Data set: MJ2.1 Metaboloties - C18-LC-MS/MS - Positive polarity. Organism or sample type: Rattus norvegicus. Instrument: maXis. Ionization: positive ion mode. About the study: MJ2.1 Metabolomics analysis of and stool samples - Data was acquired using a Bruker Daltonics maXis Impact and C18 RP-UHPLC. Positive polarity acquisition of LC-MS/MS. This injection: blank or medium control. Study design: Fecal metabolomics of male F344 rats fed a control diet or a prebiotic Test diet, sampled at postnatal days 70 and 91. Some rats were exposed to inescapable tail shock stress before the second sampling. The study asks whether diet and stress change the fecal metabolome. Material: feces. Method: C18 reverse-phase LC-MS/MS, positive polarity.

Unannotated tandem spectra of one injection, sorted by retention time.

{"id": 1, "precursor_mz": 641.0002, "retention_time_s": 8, "data": {"194.9436": 103,"246.9226": 101,"309.0017": 138,"331.9472": 140,"333.2090": 112,"373.9676": 108,"420.9558": 105,"476.0097": 103,"478.0027": 110,"519.9909": 153,"597.9622": 118,"602.0219": 999,"602.3581": 106,"603.0167": 181}}

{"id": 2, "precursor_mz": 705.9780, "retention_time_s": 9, "data": {"358.6641": 118,"522.2127": 122,"525.5300": 122,"541.8992": 126,"544.2946": 142,"554.8979": 120,"582.0192": 185,"602.0203": 753,"622.0416": 242,"644.0048": 484,"645.0007": 257,"685.9650": 196,"689.0259": 140,"705.9825": 999}}

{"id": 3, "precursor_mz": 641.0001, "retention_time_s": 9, "data": {"95.0919": 189,"155.9827": 167,"218.9583": 165,"374.9333": 149,"455.0349": 149,"455.9944": 169,"475.9923": 140,"540.0128": 187,"542.0334": 156,"552.2550": 151,"582.0126": 327,"602.0208": 999,"603.0144": 345,"622.0165": 147}}

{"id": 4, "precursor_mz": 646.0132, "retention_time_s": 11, "data": {"131.9780": 81,"306.0381": 81,"330.7167": 74,"369.8802": 74,"407.3253": 72,"408.2005": 75,"471.4572": 80,"492.6573": 71,"493.1693": 103,"495.3798": 78,"517.8103": 72,"556.7773": 89,"602.0164": 80,"644.0104": 999}}

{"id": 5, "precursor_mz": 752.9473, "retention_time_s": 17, "data": {"129.0527": 999,"455.8705": 155,"477.9839": 198,"540.0046": 289,"602.0132": 293,"622.0284": 267,"623.0292": 166,"690.9246": 159,"705.9786": 512,"706.9775": 174,"707.9655": 161,"711.9066": 325,"729.9348": 360,"731.9452": 142}}

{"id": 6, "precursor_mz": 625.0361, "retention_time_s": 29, "data": {"393.9694": 49,"477.9888": 57,"540.0042": 148,"558.0146": 44,"622.0281": 999,"623.0308": 353}}

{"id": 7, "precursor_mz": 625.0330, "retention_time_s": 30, "data": {"393.9696": 49,"475.9933": 42,"477.9878": 61,"540.0045": 159,"558.0150": 51,"622.0283": 999,"623.0305": 350}}

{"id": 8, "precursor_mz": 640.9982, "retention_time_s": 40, "data": {"189.0458": 184,"248.9795": 174,"289.9742": 197,"331.9583": 197,"393.9725": 276,"439.3787": 174,"455.9893": 257,"476.0052": 197,"500.0014": 190,"541.9985": 209,"582.0118": 273,"593.5880": 231,"602.0256": 999,"603.0255": 212}}

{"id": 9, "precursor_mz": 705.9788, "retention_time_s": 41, "data": {"84.9620": 144,"97.0974": 128,"397.8397": 134,"415.9778": 118,"444.9722": 116,"476.9602": 136,"520.0142": 124,"582.0153": 296,"602.0227": 544,"603.0286": 316,"622.0351": 122,"644.0068": 487,"685.9749": 142,"705.9783": 999}}

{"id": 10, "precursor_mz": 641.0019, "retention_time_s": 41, "data": {"131.9575": 413,"204.0526": 391,"227.9630": 391,"307.9926": 427,"318.0062": 398,"386.8137": 413,"442.7941": 434,"479.9739": 753,"496.9252": 442,"562.0020": 427,"582.0185": 427,"602.0257": 999,"603.0267": 622,"637.9726": 420}}

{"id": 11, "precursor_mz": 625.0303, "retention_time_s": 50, "data": {"393.9693": 41,"477.9892": 62,"540.0045": 144,"558.0158": 63,"622.0284": 999,"623.0301": 325}}

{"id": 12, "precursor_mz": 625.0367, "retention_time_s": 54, "data": {"393.9689": 44,"475.9915": 40,"477.9878": 60,"540.0042": 148,"541.0101": 47,"558.0148": 45,"622.0284": 999,"623.0304": 329}}

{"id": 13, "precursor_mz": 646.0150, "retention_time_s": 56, "data": {"164.0729": 84,"172.1042": 117,"321.2122": 86,"324.0261": 81,"376.9069": 80,"436.0675": 63,"451.7161": 64,"458.8087": 70,"492.8958": 67,"494.7603": 64,"541.7511": 72,"621.3104": 79,"644.0066": 999,"644.1036": 76}}

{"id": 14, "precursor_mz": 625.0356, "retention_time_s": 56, "data": {"477.9872": 73,"540.0051": 138,"558.0131": 56,"622.0280": 999,"623.0302": 318}}

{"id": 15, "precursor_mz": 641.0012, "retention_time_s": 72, "data": {"99.9948": 165,"167.9435": 240,"254.9248": 227,"351.9597": 209,"441.8156": 199,"512.9406": 168,"517.9960": 286,"527.7429": 171,"529.8138": 174,"542.0096": 352,"582.0148": 209,"602.0187": 999,"603.0187": 738,"619.9875": 174}}

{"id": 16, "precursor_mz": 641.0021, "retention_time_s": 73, "data": {"127.0010": 187,"402.7800": 175,"418.9147": 215,"459.0089": 187,"469.2628": 170,"483.9982": 170,"518.0087": 181,"540.0067": 235,"583.0204": 258,"602.0217": 999,"603.0334": 464,"604.0330": 175,"622.0330": 173,"637.9592": 249}}

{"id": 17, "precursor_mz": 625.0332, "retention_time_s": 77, "data": {"455.9865": 40,"475.9923": 45,"477.9883": 68,"540.0040": 137,"622.0283": 999,"623.0305": 319}}

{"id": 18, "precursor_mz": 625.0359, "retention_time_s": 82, "data": {"393.9695": 43,"477.9880": 72,"540.0057": 149,"558.0154": 57,"622.0281": 999,"623.0310": 342}}

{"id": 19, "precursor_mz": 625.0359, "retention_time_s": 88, "data": {"477.9879": 51,"540.0049": 145,"558.0156": 55,"622.0278": 999,"623.0302": 328}}

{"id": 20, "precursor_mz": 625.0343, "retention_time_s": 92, "data": {"393.9694": 49,"475.9922": 50,"477.9890": 68,"540.0051": 151,"558.0150": 64,"622.0284": 999,"623.0310": 317}}

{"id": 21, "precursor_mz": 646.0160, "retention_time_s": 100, "data": {"296.8806": 71,"433.8451": 81,"456.9454": 87,"469.0388": 75,"478.1854": 75,"481.9316": 78,"485.2368": 80,"488.7819": 75,"502.1418": 77,"506.7053": 78,"509.8922": 75,"516.3142": 78,"644.0076": 999,"646.0145": 134}}

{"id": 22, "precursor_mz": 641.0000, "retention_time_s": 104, "data": {"248.9790": 185,"331.9473": 155,"453.4926": 170,"477.9836": 199,"483.0190": 214,"521.9448": 207,"539.9993": 219,"602.0217": 999,"603.0229": 150,"618.0046": 150,"619.9930": 194,"621.9748": 170,"622.0305": 192,"637.9548": 187}}

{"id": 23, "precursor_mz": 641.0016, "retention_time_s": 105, "data": {"331.9581": 235,"338.0057": 195,"376.8992": 177,"469.4522": 197,"518.0148": 189,"540.0161": 270,"540.2390": 221,"548.7472": 189,"582.0062": 212,"597.9357": 221,"602.0204": 999,"603.0253": 288,"622.0333": 267,"623.9965": 209}}

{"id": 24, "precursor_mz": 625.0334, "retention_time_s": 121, "data": {"455.9852": 42,"475.9897": 56,"477.9897": 64,"540.0041": 155,"541.0070": 46,"558.0144": 61,"622.0284": 999,"623.0317": 367}}

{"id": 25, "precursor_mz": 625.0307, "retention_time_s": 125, "data": {"475.9923": 44,"477.9881": 65,"540.0051": 156,"541.0085": 43,"558.0167": 42,"622.0280": 999,"623.0300": 327}}

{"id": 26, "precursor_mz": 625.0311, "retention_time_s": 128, "data": {"413.9753": 41,"455.9865": 41,"477.9896": 60,"540.0048": 158,"541.0070": 47,"558.0151": 49,"622.0283": 999,"623.0300": 333}}

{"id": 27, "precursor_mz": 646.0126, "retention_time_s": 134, "data": {"295.8915": 79,"311.2566": 112,"365.0443": 100,"398.8675": 84,"416.8908": 112,"434.9474": 82,"435.5322": 84,"436.8610": 98,"532.8157": 87,"562.0114": 112,"622.0255": 121,"643.9423": 112,"644.0082": 999,"644.3057": 93}}

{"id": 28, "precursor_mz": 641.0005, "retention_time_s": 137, "data": {"84.9621": 143,"90.9807": 114,"168.0002": 106,"455.9762": 167,"517.9953": 123,"520.0081": 252,"538.0071": 143,"540.0079": 123,"557.3455": 107,"564.4648": 104,"582.0121": 121,"602.0187": 999,"603.0352": 143,"637.9619": 112}}

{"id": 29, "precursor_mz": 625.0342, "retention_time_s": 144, "data": {"393.9684": 53,"475.9927": 48,"477.9886": 70,"540.0051": 152,"541.0073": 42,"558.0154": 47,"622.0285": 999,"623.0298": 364}}

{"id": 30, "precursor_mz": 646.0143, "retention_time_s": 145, "data": {"213.0443": 101,"227.9301": 110,"286.8845": 104,"341.2482": 92,"388.4653": 87,"415.7830": 87,"467.5114": 97,"474.2544": 87,"500.3745": 111,"501.1397": 94,"553.2598": 87,"558.8669": 90,"602.0284": 95,"644.0087": 999}}

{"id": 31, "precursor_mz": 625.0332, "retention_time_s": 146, "data": {"475.9924": 42,"477.9886": 59,"540.0048": 132,"558.0147": 58,"622.0278": 999,"623.0303": 315}}

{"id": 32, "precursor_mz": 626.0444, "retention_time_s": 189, "data": {"247.9330": 47,"353.9576": 40,"455.9878": 48,"475.9934": 41,"476.9933": 46,"477.9863": 57,"478.9925": 61,"540.0024": 64,"541.0067": 149,"542.0150": 58,"559.0195": 48,"622.0264": 175,"623.0303": 999,"624.0324": 403}}

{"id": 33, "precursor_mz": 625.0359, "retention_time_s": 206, "data": {"393.9708": 43,"475.9901": 50,"477.9881": 69,"540.0046": 174,"541.0085": 42,"558.0159": 61,"622.0287": 999,"623.0307": 371}}

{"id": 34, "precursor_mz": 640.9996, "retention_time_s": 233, "data": {"153.9804": 107,"209.1506": 108,"411.9853": 108,"470.9569": 99,"477.9911": 131,"517.9977": 175,"519.9812": 173,"536.8065": 123,"540.0141": 149,"562.0054": 107,"599.9891": 123,"602.0191": 999,"617.9495": 107,"622.0224": 184}}

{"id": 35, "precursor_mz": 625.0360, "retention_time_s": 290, "data": {"393.9692": 49,"475.9919": 41,"477.9892": 62,"540.0043": 157,"558.0149": 79,"622.0282": 999,"623.0306": 361}}

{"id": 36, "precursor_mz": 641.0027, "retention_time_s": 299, "data": {"102.0770": 150,"112.9923": 144,"183.0233": 153,"306.9469": 164,"317.9071": 175,"341.2375": 159,"399.8449": 144,"409.1534": 183,"409.9219": 150,"455.9814": 179,"538.0136": 146,"582.0220": 186,"602.0205": 999,"603.0305": 177}}

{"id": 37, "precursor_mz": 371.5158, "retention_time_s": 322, "data": {"99.9986": 677,"100.9705": 872,"110.1072": 669,"229.9244": 686,"253.9925": 669,"265.0447": 677,"267.9400": 813,"271.9312": 635,"288.9831": 635,"311.9432": 677,"313.2043": 737,"320.1264": 652,"328.9874": 770,"355.9561": 999}}

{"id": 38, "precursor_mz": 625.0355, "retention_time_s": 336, "data": {"393.9690": 62,"413.9757": 44,"475.9924": 47,"477.9883": 64,"540.0051": 146,"541.0085": 52,"558.0149": 72,"622.0288": 999,"623.0312": 377}}

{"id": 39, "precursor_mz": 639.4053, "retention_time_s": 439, "data": {"207.9536": 92,"221.9222": 96,"224.9415": 98,"277.2389": 119,"279.0560": 156,"300.9163": 121,"301.9483": 94,"350.8459": 110,"359.2070": 94,"371.0710": 94,"381.1651": 94,"435.8564": 101,"500.8424": 114,"639.4091": 999}}

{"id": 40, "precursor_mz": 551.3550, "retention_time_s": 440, "data": {"133.0974": 45,"155.0605": 74,"172.0987": 45,"186.0211": 42,"186.0808": 41,"215.0866": 45,"218.1473": 47,"241.0011": 43,"288.2808": 43,"301.1473": 45,"303.1414": 42,"463.2489": 42,"535.4260": 47,"551.3516": 999}}

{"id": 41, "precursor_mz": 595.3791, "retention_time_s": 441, "data": {"171.9975": 88,"188.9940": 82,"236.9229": 78,"248.2149": 84,"259.1196": 88,"273.0770": 91,"301.1370": 114,"311.2814": 74,"358.9357": 85,"367.1063": 87,"393.8371": 79,"486.9425": 77,"516.1296": 74,"595.3797": 999}}

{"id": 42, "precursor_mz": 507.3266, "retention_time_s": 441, "data": {"113.0601": 66,"116.0026": 60,"116.0476": 55,"140.9678": 55,"147.1189": 59,"188.1013": 54,"201.1212": 74,"230.0483": 55,"335.0193": 55,"358.8379": 60,"387.8746": 54,"421.2152": 67,"491.1638": 57,"507.3296": 999}}

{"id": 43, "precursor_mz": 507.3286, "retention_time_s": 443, "data": {"127.0482": 86,"131.0910": 75,"132.9829": 71,"155.0630": 75,"160.9910": 71,"164.9303": 79,"171.0731": 92,"191.8912": 72,"216.8689": 71,"237.0146": 66,"305.1349": 88,"378.8590": 118,"381.8446": 67,"507.3282": 999}}

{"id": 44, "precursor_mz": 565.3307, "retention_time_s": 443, "data": {"114.0643": 79,"130.0892": 94,"136.9229": 78,"141.0149": 97,"164.9222": 82,"205.1618": 84,"301.1197": 94,"323.0215": 84,"324.8142": 103,"334.1318": 100,"500.8156": 96,"507.3817": 82,"528.4927": 87,"565.3320": 999}}

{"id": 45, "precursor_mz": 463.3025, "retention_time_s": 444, "data": {"141.0456": 71,"166.9223": 69,"182.0858": 77,"185.1327": 75,"186.9523": 85,"194.9910": 75,"215.0866": 71,"287.9466": 84,"289.1590": 84,"292.0262": 77,"332.9082": 80,"370.2594": 78,"402.2021": 90,"463.3008": 999}}

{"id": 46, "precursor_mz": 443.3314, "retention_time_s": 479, "data": {"102.0952": 113,"112.0729": 73,"120.9865": 86,"141.0527": 70,"143.0004": 74,"173.0787": 84,"194.1203": 70,"226.8929": 92,"234.9318": 71,"235.1239": 73,"276.0287": 71,"305.9935": 81,"402.1866": 78,"443.3339": 999}}

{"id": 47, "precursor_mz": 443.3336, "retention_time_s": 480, "data": {"101.0612": 124,"115.9662": 132,"157.9756": 124,"164.0884": 105,"164.9309": 158,"172.0930": 182,"203.0231": 111,"241.0937": 115,"247.0291": 107,"272.0069": 134,"282.1865": 107,"309.2013": 130,"344.1931": 130,"443.3318": 999}}

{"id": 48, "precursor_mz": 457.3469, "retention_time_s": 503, "data": {"101.0629": 59,"108.0463": 70,"146.0142": 61,"164.9241": 74,"172.0960": 57,"184.9003": 68,"198.8692": 62,"215.0401": 64,"215.0809": 58,"242.8505": 62,"253.1254": 62,"257.8860": 80,"455.1850": 99,"457.3476": 999}}

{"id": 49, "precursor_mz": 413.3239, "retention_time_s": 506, "data": {"82.9420": 92,"169.0768": 110,"197.0733": 126,"213.0826": 113,"227.1117": 87,"244.0138": 100,"253.1350": 92,"255.1063": 103,"259.2415": 96,"274.1823": 87,"283.1161": 85,"329.1647": 219,"330.9812": 85,"413.3231": 999}}

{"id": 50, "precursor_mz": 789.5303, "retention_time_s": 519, "data": {"164.9212": 65,"206.9601": 52,"219.1176": 60,"309.2719": 55,"310.2781": 60,"367.8193": 49,"396.9685": 62,"403.9908": 61,"424.7588": 55,"451.2017": 71,"477.6692": 49,"562.8799": 52,"783.2371": 49,"789.5331": 999}}

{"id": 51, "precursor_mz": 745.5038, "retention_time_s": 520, "data": {"82.9473": 27,"137.9813": 28,"164.9185": 28,"165.0603": 24,"170.0399": 26,"180.8755": 27,"211.9899": 24,"288.0583": 23,"309.2892": 31,"310.2800": 50,"310.9311": 25,"389.0936": 29,"463.2579": 23,"745.5054": 999}}

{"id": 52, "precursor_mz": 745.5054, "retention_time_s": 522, "data": {"82.9475": 84,"172.0081": 71,"226.8931": 74,"310.2825": 67,"369.1590": 67,"381.0180": 78,"407.8964": 78,"425.7757": 74,"447.0432": 119,"450.2267": 69,"454.8748": 94,"456.3304": 71,"486.0003": 69,"745.5075": 999}}

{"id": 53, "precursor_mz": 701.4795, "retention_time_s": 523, "data": {"82.9438": 19,"309.2785": 21,"310.2820": 55,"311.2874": 16,"356.0752": 20,"357.0813": 15,"419.2268": 18,"420.2226": 20,"442.1006": 15,"505.2795": 15,"505.8294": 23,"562.4930": 15,"566.2904": 17,"701.4803": 999}}

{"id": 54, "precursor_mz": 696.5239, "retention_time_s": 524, "data": {"89.0578": 51,"111.0775": 54,"133.0864": 117,"137.8436": 47,"177.1075": 57,"286.8582": 46,"301.2061": 44,"309.2776": 999,"310.2826": 424,"310.3317": 43,"311.8350": 43,"353.3041": 49,"396.3586": 43,"442.7362": 50}}

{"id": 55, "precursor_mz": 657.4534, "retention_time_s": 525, "data": {"89.0624": 10,"127.1446": 9,"248.0993": 9,"293.2814": 10,"301.2081": 9,"309.2790": 34,"310.2823": 35,"311.2877": 29,"349.2168": 11,"478.7558": 9,"635.0844": 10,"654.8714": 9,"655.4821": 9,"657.4529": 999}}

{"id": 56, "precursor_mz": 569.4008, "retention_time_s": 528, "data": {"95.0901": 16,"125.0994": 14,"164.0783": 12,"184.8877": 14,"284.2980": 14,"287.1418": 13,"289.8865": 12,"291.9347": 12,"310.3072": 13,"311.1483": 13,"311.2816": 15,"388.2506": 13,"492.0231": 13,"569.4011": 999}}

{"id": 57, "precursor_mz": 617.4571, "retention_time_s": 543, "data": {"125.9904": 193,"168.0029": 184,"231.0927": 187,"232.9795": 187,"249.9814": 196,"268.9400": 360,"335.2084": 193,"415.2973": 190,"415.9656": 494,"455.9872": 330,"477.9840": 705,"540.0012": 999,"558.0226": 490,"617.4551": 229}}

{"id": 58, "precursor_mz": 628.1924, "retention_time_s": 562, "data": {"223.0624": 438,"225.0420": 354,"226.0467": 154,"266.9913": 153,"281.0528": 231,"285.0081": 533,"299.0616": 545,"300.0667": 144,"341.0180": 180,"355.0696": 999,"356.0688": 436,"357.0655": 254,"359.0286": 320,"371.0953": 382}}

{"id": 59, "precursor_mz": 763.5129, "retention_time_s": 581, "data": {"101.0714": 999,"101.0923": 188,"124.0896": 80,"133.0790": 144,"140.0674": 102,"166.9171": 80,"184.8866": 120,"339.2718": 80,"381.0329": 78,"423.8777": 86,"506.9965": 86,"561.6957": 92,"607.3969": 119,"702.4090": 91}}

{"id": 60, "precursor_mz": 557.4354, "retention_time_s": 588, "data": {"107.9709": 75,"109.1005": 67,"222.1145": 75,"232.0667": 65,"283.8318": 65,"284.8136": 97,"285.0087": 65,"298.9189": 84,"300.0647": 88,"309.3689": 72,"389.2693": 67,"497.1335": 71,"555.4235": 185,"557.4368": 999}}
